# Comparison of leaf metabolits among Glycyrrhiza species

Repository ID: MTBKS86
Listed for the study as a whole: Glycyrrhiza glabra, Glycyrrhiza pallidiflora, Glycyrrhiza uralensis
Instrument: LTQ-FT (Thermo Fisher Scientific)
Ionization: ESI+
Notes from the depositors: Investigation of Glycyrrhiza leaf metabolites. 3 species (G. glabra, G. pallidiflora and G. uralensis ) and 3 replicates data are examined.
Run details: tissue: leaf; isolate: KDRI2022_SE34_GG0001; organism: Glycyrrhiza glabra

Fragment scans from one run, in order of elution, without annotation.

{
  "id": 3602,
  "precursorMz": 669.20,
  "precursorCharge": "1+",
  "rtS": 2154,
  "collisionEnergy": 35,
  "ions": {"325.20": 17, "367.26": 17, "445.15": 158, "463.03": 38, "469.17": 21, "501.13": 20, "511.08": 42, "513.07": 44, "531.14": 101, "548.98": 89, "555.09": 66, "567.21": 17, "579.02": 21, "585.10": 26, "597.08": 108, "615.16": 177, "633.05": 999, "650.98": 683}
}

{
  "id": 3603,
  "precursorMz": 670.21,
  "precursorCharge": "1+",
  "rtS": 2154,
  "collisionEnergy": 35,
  "ions": {"345.12": 82, "422.23": 24, "444.98": 24, "446.13": 126, "500.06": 34, "508.01": 34, "512.18": 76, "531.31": 29, "532.30": 77, "541.18": 98, "550.13": 72, "556.14": 59, "579.85": 49, "598.18": 120, "616.18": 148, "626.30": 196, "634.12": 999, "652.01": 823}
}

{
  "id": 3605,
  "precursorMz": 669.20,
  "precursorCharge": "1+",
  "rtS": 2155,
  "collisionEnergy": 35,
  "ions": {"367.13": 19, "427.11": 19, "445.15": 138, "463.01": 35, "469.14": 20, "489.15": 17, "501.17": 19, "511.17": 42, "513.09": 33, "531.04": 92, "549.05": 75, "555.14": 52, "584.99": 20, "597.02": 98, "615.13": 188, "625.41": 18, "633.08": 999, "651.00": 726}
}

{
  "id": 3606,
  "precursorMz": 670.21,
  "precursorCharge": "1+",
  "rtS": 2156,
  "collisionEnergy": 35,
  "ions": {"345.17": 310, "348.29": 99, "404.37": 117, "421.76": 133, "444.59": 82, "500.28": 104, "508.60": 93, "522.76": 86, "536.49": 112, "541.04": 722, "584.58": 101, "598.08": 131, "606.53": 177, "608.53": 230, "626.30": 999, "634.02": 465, "651.84": 933, "652.47": 340}
}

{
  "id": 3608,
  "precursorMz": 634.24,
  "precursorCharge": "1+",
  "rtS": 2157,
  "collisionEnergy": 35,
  "ions": {"277.03": 10, "345.10": 75, "505.17": 999, "545.21": 67, "616.39": 24}
}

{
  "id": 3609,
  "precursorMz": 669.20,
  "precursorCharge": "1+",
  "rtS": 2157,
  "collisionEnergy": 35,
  "ions": {"367.14": 38, "421.26": 86, "445.13": 165, "469.42": 36, "499.55": 45, "511.09": 58, "513.12": 46, "531.02": 104, "548.79": 64, "555.07": 40, "579.25": 77, "597.06": 102, "607.32": 58, "615.20": 230, "622.65": 37, "625.26": 415, "633.04": 999, "651.08": 859}
}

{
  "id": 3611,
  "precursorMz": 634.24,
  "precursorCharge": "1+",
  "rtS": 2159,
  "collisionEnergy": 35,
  "ions": {"277.21": 13, "289.17": 12, "345.09": 76, "505.15": 999, "545.20": 73, "616.23": 24}
}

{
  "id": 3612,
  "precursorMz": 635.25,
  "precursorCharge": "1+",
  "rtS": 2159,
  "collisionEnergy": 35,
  "ions": {"277.11": 10, "345.12": 35, "346.19": 47, "505.16": 213, "506.14": 999, "545.42": 11, "546.21": 66, "617.23": 33}
}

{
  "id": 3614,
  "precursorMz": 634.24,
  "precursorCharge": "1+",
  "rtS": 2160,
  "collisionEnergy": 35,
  "ions": {"277.09": 12, "345.05": 68, "505.16": 999, "545.16": 72, "616.20": 27}
}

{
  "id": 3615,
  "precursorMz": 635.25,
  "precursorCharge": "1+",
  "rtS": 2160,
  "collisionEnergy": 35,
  "ions": {"345.06": 39, "346.19": 57, "505.28": 283, "506.15": 999, "545.38": 14, "546.33": 74, "617.34": 33}
}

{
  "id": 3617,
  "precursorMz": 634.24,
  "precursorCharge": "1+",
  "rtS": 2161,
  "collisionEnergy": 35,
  "ions": {"277.15": 11, "345.12": 71, "505.16": 999, "545.26": 64, "616.15": 24}
}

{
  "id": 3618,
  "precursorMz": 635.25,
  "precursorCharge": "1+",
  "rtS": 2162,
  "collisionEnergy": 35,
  "ions": {"345.14": 34, "346.15": 45, "505.35": 319, "506.19": 999, "545.34": 17, "546.33": 80, "591.37": 11, "617.23": 40}
}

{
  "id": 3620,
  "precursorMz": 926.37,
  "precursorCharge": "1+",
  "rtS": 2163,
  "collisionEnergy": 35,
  "ions": {"363.33": 317, "395.23": 207, "405.20": 284, "419.27": 496, "429.25": 184, "461.20": 465, "485.18": 223, "503.23": 294, "551.10": 207, "587.07": 336, "607.10": 326, "625.16": 189, "643.19": 509, "821.43": 393, "835.10": 803, "855.08": 174, "890.18": 174, "891.05": 999}
}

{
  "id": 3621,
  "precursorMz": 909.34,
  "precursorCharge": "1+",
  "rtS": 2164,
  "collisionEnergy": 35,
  "ions": {"449.18": 24, "631.37": 91, "643.16": 29, "648.74": 32, "649.35": 86, "661.11": 35, "663.31": 212, "671.18": 26, "729.39": 27, "747.39": 68, "804.54": 27, "805.39": 48, "819.27": 415, "823.05": 28, "847.33": 36, "865.25": 412, "877.36": 51, "891.35": 999}
}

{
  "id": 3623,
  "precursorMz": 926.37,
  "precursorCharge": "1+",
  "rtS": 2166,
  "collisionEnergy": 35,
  "ions": {"339.27": 243, "363.12": 529, "395.23": 209, "405.22": 319, "419.25": 703, "447.25": 249, "461.27": 506, "485.20": 227, "503.19": 235, "551.15": 236, "569.12": 225, "587.05": 303, "607.19": 434, "625.22": 235, "643.04": 751, "821.35": 292, "835.14": 815, "890.96": 999}
}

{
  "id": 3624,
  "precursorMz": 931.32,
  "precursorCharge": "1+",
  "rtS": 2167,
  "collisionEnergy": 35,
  "ions": {"435.19": 16, "639.32": 308, "665.27": 14, "683.26": 402, "801.39": 35, "843.35": 638, "845.27": 117, "869.36": 49, "887.27": 999, "913.27": 87}
}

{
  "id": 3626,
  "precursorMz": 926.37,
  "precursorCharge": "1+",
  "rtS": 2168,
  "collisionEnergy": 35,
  "ions": {"339.22": 361, "363.20": 735, "395.24": 461, "405.15": 506, "419.19": 968, "429.21": 296, "437.28": 333, "447.20": 336, "461.27": 552, "503.22": 331, "551.25": 316, "587.05": 360, "607.22": 435, "643.10": 441, "821.36": 276, "835.19": 999, "836.61": 331, "890.94": 841}
}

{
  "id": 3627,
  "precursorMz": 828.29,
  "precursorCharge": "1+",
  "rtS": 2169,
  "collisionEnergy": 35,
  "ions": {"283.18": 516, "307.09": 246, "339.11": 999, "349.19": 451, "357.22": 424, "363.20": 357, "381.17": 596, "405.17": 989, "423.23": 468, "429.16": 389, "447.14": 547, "489.15": 217, "491.21": 249, "509.08": 303, "527.01": 309, "533.18": 339, "551.06": 306, "562.94": 216}
}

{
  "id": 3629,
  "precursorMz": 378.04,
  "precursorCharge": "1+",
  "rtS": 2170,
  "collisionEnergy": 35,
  "ions": {"309.98": 999}
}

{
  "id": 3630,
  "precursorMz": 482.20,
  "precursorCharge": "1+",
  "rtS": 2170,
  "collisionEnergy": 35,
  "ions": {"261.17": 86, "285.19": 37, "303.08": 999, "327.16": 21, "351.22": 12, "369.10": 131, "393.05": 30, "411.19": 16, "428.93": 22, "437.42": 23, "438.33": 205, "446.96": 30, "464.39": 21, "465.02": 65, "466.01": 12}
}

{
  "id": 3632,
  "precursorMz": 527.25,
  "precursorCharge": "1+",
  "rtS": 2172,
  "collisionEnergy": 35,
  "ions": {"279.22": 16, "289.15": 14, "441.37": 36, "465.31": 84, "483.28": 446, "509.25": 999}
}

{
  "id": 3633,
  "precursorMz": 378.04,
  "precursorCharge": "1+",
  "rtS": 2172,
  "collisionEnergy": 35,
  "ions": {"309.97": 999}
}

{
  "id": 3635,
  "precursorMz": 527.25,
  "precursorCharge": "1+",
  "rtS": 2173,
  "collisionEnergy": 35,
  "ions": {"279.25": 14, "289.05": 11, "441.32": 38, "465.27": 88, "483.32": 440, "509.27": 999}
}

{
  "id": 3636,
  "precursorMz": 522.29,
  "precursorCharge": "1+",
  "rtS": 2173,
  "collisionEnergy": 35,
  "ions": {"244.14": 201, "271.26": 124, "347.30": 478, "361.40": 225, "369.21": 145, "377.29": 123, "409.21": 145, "413.06": 202, "436.39": 285, "449.15": 191, "462.16": 250, "478.34": 329, "479.17": 503, "495.22": 135, "504.24": 999, "505.22": 311, "507.01": 168, "508.19": 134}
}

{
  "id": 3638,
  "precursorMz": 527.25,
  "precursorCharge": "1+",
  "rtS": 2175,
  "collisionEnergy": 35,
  "ions": {"279.28": 17, "289.06": 12, "441.29": 43, "465.31": 84, "483.32": 410, "509.25": 999}
}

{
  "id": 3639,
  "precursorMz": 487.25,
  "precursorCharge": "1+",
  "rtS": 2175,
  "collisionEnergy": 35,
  "ions": {"147.22": 39, "161.07": 29, "203.15": 267, "221.13": 380, "239.21": 31, "251.31": 31, "275.11": 50, "311.09": 100, "325.10": 999, "326.24": 46, "329.26": 31, "347.38": 39, "397.31": 51, "415.24": 44, "433.28": 71, "443.30": 100, "451.22": 200, "469.18": 476}
}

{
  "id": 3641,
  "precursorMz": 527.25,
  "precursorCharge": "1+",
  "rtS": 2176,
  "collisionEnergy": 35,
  "ions": {"279.20": 19, "289.10": 12, "441.33": 38, "465.28": 87, "483.28": 423, "509.25": 999}
}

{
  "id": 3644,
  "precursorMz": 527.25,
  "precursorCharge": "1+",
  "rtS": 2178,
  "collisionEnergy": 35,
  "ions": {"279.32": 17, "289.17": 12, "441.29": 38, "465.38": 82, "483.29": 418, "509.25": 999}
}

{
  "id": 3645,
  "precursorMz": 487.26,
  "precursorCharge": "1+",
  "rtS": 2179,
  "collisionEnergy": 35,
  "ions": {"203.28": 171, "221.20": 165, "275.10": 28, "311.07": 53, "325.12": 999, "326.23": 43, "329.19": 19, "354.08": 16, "367.31": 16, "397.26": 28, "415.03": 35, "425.30": 15, "431.02": 20, "433.31": 34, "443.31": 90, "451.13": 112, "457.29": 23, "469.13": 205}
}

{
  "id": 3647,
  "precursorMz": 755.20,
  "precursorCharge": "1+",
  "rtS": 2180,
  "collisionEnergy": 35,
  "ions": {"325.22": 17, "343.21": 15, "349.17": 22, "367.14": 10, "391.21": 26, "489.16": 11, "495.10": 22, "513.13": 115, "531.06": 227, "549.00": 138, "555.10": 98, "579.14": 24, "597.15": 96, "683.12": 62, "701.06": 224, "719.05": 999, "736.97": 764}
}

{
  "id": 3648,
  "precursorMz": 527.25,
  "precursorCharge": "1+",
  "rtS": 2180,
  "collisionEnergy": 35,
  "ions": {"279.24": 20, "289.07": 12, "441.35": 40, "465.38": 86, "483.30": 436, "509.25": 999}
}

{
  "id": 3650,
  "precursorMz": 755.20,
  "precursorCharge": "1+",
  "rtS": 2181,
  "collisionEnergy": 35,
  "ions": {"325.27": 18, "343.22": 13, "349.24": 25, "367.17": 14, "391.19": 24, "495.03": 20, "513.15": 102, "531.05": 228, "537.15": 11, "549.05": 146, "555.14": 91, "579.20": 25, "597.09": 90, "657.01": 11, "683.14": 66, "701.04": 207, "719.04": 999, "736.98": 759}
}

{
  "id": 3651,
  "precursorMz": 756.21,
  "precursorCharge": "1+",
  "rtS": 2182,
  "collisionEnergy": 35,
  "ions": {"349.12": 20, "513.06": 105, "531.06": 221, "532.19": 35, "548.97": 132, "549.97": 32, "555.05": 78, "556.16": 22, "579.15": 24, "597.07": 83, "598.12": 26, "683.10": 63, "701.03": 216, "702.14": 31, "719.06": 999, "720.08": 176, "737.03": 889, "738.04": 122}
}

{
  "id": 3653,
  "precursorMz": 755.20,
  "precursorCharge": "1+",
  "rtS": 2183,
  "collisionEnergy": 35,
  "ions": {"325.10": 19, "343.04": 12, "349.23": 24, "367.15": 13, "391.10": 25, "495.16": 20, "513.07": 92, "531.05": 224, "537.15": 13, "549.00": 135, "555.19": 89, "579.12": 28, "597.18": 105, "683.11": 64, "701.04": 202, "719.04": 999, "736.99": 713}
}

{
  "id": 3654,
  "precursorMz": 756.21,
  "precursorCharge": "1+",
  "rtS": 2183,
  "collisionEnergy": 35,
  "ions": {"325.28": 15, "343.24": 14, "349.27": 18, "391.19": 19, "495.07": 19, "513.10": 109, "531.06": 239, "549.03": 152, "555.11": 86, "579.12": 22, "597.12": 90, "683.10": 57, "701.04": 221, "702.12": 14, "719.10": 999, "720.07": 51, "736.97": 806, "737.94": 36}
}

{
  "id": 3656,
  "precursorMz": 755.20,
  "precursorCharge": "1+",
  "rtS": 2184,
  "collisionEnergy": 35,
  "ions": {"325.18": 17, "343.14": 15, "349.22": 22, "367.12": 12, "391.19": 22, "489.15": 11, "495.09": 21, "513.06": 107, "531.13": 230, "537.04": 12, "549.08": 140, "555.05": 76, "579.07": 24, "597.15": 94, "683.11": 63, "701.05": 205, "719.13": 999, "737.01": 780}
}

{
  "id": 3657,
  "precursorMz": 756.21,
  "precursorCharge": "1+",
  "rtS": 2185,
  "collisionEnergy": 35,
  "ions": {"353.20": 116, "505.20": 40, "513.12": 131, "514.04": 50, "531.14": 268, "532.23": 139, "548.95": 105, "549.99": 114, "555.12": 67, "556.14": 44, "597.17": 72, "598.16": 50, "700.97": 189, "701.97": 168, "719.09": 999, "720.06": 573, "737.06": 763, "737.99": 425}
}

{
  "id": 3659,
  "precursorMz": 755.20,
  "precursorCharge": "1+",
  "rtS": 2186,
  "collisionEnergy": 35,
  "ions": {"325.10": 13, "343.19": 18, "349.19": 17, "367.14": 11, "391.18": 23, "409.20": 10, "489.15": 12, "495.11": 19, "513.02": 93, "531.07": 200, "549.04": 121, "555.07": 91, "579.13": 26, "597.14": 97, "683.07": 65, "700.97": 210, "719.08": 999, "736.95": 782}
}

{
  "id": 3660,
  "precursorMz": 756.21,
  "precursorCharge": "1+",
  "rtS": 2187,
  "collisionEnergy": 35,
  "ions": {"325.15": 23, "353.10": 21, "391.23": 19, "495.07": 19, "513.06": 87, "531.08": 210, "532.05": 30, "549.00": 123, "555.08": 76, "597.11": 86, "683.10": 47, "701.04": 202, "702.10": 49, "711.32": 23, "719.07": 999, "720.13": 172, "737.00": 864, "738.01": 150}
}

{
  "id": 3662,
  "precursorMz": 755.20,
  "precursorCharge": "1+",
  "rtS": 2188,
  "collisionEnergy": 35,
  "ions": {"325.21": 14, "343.17": 16, "349.09": 25, "391.12": 24, "489.20": 12, "495.07": 16, "513.04": 85, "531.12": 216, "537.06": 11, "549.09": 128, "555.07": 85, "579.16": 21, "597.07": 102, "615.11": 13, "683.05": 58, "701.03": 212, "719.05": 999, "736.97": 835}
}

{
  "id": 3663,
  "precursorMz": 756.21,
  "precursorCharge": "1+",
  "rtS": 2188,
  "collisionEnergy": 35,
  "ions": {"297.29": 160, "353.07": 194, "371.06": 105, "395.07": 77, "419.20": 67, "514.15": 81, "531.00": 101, "532.13": 173, "541.11": 83, "556.15": 72, "598.13": 114, "684.15": 103, "702.19": 173, "711.34": 186, "712.35": 86, "719.44": 209, "720.20": 839, "737.92": 999}
}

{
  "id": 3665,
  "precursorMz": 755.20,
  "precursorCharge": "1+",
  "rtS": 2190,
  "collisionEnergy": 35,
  "ions": {"325.21": 19, "349.24": 13, "391.21": 20, "489.04": 15, "495.09": 16, "513.08": 87, "531.08": 209, "548.96": 138, "555.11": 79, "567.15": 19, "579.06": 19, "597.13": 118, "615.10": 24, "683.04": 50, "701.06": 192, "711.45": 28, "719.02": 999, "737.01": 916}
}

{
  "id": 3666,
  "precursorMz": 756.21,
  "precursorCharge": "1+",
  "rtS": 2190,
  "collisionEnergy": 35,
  "ions": {"326.24": 99, "353.19": 149, "371.13": 120, "496.22": 77, "514.06": 80, "531.27": 101, "568.23": 63, "576.97": 112, "627.31": 79, "693.42": 95, "694.31": 60, "702.33": 169, "711.43": 444, "712.46": 442, "720.11": 999, "723.44": 64, "737.54": 645, "738.28": 608}
}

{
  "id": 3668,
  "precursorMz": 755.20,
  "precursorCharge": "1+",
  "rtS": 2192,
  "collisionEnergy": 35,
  "ions": {"325.09": 21, "391.18": 22, "489.09": 19, "494.41": 28, "495.29": 23, "513.07": 79, "531.04": 179, "548.98": 100, "555.03": 88, "579.17": 30, "597.10": 108, "615.19": 31, "683.20": 53, "701.09": 197, "710.46": 21, "711.41": 82, "719.03": 999, "737.01": 884}
}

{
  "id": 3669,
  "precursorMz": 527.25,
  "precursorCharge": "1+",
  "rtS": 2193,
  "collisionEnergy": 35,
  "ions": {"279.30": 13, "423.26": 11, "441.30": 39, "465.28": 87, "483.30": 385, "509.28": 999}
}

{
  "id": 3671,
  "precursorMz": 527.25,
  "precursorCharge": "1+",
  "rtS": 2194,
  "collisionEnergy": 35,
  "ions": {"279.19": 15, "441.24": 38, "465.30": 95, "483.31": 403, "509.27": 999}
}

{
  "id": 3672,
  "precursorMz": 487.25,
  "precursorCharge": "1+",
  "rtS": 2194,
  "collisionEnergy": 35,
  "ions": {"221.23": 108, "283.13": 137, "311.14": 67, "317.14": 455, "323.02": 53, "325.17": 995, "397.21": 55, "401.16": 51, "418.93": 86, "427.14": 100, "429.37": 75, "441.39": 56, "443.21": 999, "451.21": 164, "455.20": 80, "469.26": 470, "470.13": 56, "471.18": 59}
}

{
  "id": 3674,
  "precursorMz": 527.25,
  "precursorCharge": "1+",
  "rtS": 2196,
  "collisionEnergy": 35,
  "ions": {"279.22": 13, "441.28": 41, "465.29": 91, "483.30": 400, "509.25": 999}
}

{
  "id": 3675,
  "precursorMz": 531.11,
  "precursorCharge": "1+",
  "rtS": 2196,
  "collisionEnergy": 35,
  "ions": {"283.08": 999}
}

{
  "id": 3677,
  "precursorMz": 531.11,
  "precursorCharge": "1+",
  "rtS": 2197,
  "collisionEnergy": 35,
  "ions": {"283.09": 999}
}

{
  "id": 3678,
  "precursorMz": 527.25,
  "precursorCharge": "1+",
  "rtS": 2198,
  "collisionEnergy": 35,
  "ions": {"279.27": 18, "423.33": 12, "441.39": 50, "465.35": 118, "483.29": 464, "509.24": 999}
}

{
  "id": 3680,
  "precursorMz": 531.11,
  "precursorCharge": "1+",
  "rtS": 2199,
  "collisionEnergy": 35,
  "ions": {"283.09": 999}
}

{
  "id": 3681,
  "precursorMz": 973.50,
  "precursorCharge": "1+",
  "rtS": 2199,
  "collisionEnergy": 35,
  "ions": {"471.08": 137, "503.36": 73, "725.39": 98, "745.43": 86, "793.54": 77, "797.39": 103, "810.32": 238, "811.36": 274, "859.57": 76, "885.47": 221, "911.43": 71, "913.36": 82, "929.26": 999, "937.26": 74, "940.31": 100, "941.32": 380, "954.41": 254, "955.42": 613}
}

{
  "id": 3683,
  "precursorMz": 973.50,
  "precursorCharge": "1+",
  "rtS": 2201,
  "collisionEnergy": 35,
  "ions": {"503.20": 395, "555.01": 112, "603.27": 113, "649.31": 95, "725.26": 93, "778.66": 194, "779.40": 94, "811.26": 282, "885.40": 205, "893.11": 94, "911.49": 132, "923.49": 108, "929.18": 738, "940.64": 315, "941.29": 999, "942.32": 114, "955.35": 615, "956.53": 113}
}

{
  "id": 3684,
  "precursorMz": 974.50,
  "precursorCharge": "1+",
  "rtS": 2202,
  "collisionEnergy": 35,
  "ions": {"502.92": 229, "504.17": 300, "726.39": 167, "731.61": 147, "745.18": 134, "811.47": 274, "812.23": 365, "827.08": 176, "845.29": 296, "886.47": 113, "924.13": 204, "929.36": 117, "930.32": 811, "941.47": 119, "942.29": 559, "943.07": 109, "956.12": 999, "957.28": 240}
}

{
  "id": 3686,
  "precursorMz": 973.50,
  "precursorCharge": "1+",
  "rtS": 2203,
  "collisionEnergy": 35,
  "ions": {"503.09": 901, "563.02": 74, "631.34": 68, "725.20": 90, "745.24": 74, "761.42": 87, "778.31": 159, "779.32": 141, "810.23": 85, "811.13": 497, "885.16": 154, "923.32": 114, "928.79": 137, "929.49": 347, "940.32": 587, "941.32": 999, "954.33": 88, "955.37": 442}
}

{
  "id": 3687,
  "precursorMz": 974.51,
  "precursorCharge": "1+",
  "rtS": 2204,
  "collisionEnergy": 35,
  "ions": {"502.45": 83, "503.11": 555, "504.19": 964, "613.27": 98, "650.53": 85, "787.31": 83, "794.23": 118, "812.06": 719, "813.35": 95, "827.38": 109, "829.46": 80, "845.21": 259, "912.56": 102, "924.28": 106, "930.27": 418, "942.29": 999, "956.35": 952, "957.22": 130}
}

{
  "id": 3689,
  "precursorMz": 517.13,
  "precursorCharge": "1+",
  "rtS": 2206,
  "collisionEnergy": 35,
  "ions": {"269.09": 999}
}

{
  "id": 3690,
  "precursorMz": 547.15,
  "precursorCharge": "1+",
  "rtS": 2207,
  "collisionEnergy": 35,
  "ions": {"299.14": 999}
}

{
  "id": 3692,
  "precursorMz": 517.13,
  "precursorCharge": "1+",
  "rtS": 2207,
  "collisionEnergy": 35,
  "ions": {"269.12": 999}
}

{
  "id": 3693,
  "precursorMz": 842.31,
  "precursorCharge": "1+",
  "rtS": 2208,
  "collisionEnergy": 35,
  "ions": {"265.18": 317, "297.21": 492, "353.18": 894, "363.10": 439, "371.15": 324, "377.21": 356, "395.18": 491, "401.20": 301, "419.23": 999, "437.17": 400, "443.17": 427, "461.17": 508, "523.11": 325, "547.13": 303, "565.06": 331, "577.07": 340, "771.03": 374, "806.86": 456}
}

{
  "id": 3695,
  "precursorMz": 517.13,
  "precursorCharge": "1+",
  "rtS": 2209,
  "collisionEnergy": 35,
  "ions": {"269.11": 999}
}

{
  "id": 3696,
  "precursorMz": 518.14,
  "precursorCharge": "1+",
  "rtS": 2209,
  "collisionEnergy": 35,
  "ions": {"269.15": 658, "270.12": 999}
}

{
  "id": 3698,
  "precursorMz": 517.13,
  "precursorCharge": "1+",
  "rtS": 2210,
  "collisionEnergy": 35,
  "ions": {"269.10": 999}
}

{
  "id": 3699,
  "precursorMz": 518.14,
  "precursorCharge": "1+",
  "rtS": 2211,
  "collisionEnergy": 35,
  "ions": {"269.14": 600, "270.13": 999}
}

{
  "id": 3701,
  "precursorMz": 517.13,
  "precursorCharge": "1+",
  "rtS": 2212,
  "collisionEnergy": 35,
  "ions": {"269.14": 999}
}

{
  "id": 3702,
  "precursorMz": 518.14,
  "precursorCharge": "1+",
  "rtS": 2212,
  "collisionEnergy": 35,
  "ions": {"269.16": 629, "270.15": 999}
}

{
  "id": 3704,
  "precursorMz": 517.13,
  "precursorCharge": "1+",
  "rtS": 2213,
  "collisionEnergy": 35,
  "ions": {"269.11": 999}
}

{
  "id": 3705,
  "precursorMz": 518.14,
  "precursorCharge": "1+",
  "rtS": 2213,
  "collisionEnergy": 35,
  "ions": {"269.15": 605, "270.15": 999}
}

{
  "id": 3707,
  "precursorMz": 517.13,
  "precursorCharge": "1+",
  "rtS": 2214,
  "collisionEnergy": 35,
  "ions": {"269.12": 999, "355.12": 10}
}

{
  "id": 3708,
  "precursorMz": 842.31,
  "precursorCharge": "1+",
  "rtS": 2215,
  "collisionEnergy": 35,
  "ions": {"265.19": 266, "297.14": 659, "339.14": 498, "353.09": 999, "363.18": 438, "371.11": 352, "377.22": 258, "395.14": 665, "419.17": 766, "437.19": 471, "443.20": 325, "461.10": 351, "505.15": 260, "523.25": 291, "541.08": 420, "577.08": 382, "797.21": 520, "806.97": 328}
}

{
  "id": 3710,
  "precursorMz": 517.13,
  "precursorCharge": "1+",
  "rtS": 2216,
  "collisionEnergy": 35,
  "ions": {"269.09": 999}
}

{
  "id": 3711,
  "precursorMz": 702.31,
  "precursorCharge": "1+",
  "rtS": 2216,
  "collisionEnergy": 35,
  "ions": {"288.19": 29, "325.19": 19, "339.16": 62, "345.24": 33, "357.19": 342, "359.23": 95, "380.22": 51, "413.14": 390, "415.24": 178, "505.15": 73, "517.14": 115, "555.25": 61, "556.22": 19, "573.17": 999, "613.24": 241, "634.12": 27, "646.25": 23, "684.25": 62}
}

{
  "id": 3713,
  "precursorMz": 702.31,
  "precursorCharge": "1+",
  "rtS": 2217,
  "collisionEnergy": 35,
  "ions": {"288.08": 31, "325.23": 22, "339.20": 66, "345.05": 43, "357.21": 334, "359.17": 107, "380.18": 56, "413.17": 380, "415.17": 176, "500.21": 17, "505.26": 72, "517.17": 127, "555.25": 30, "573.18": 999, "613.22": 227, "634.14": 29, "646.21": 19, "684.30": 68}
}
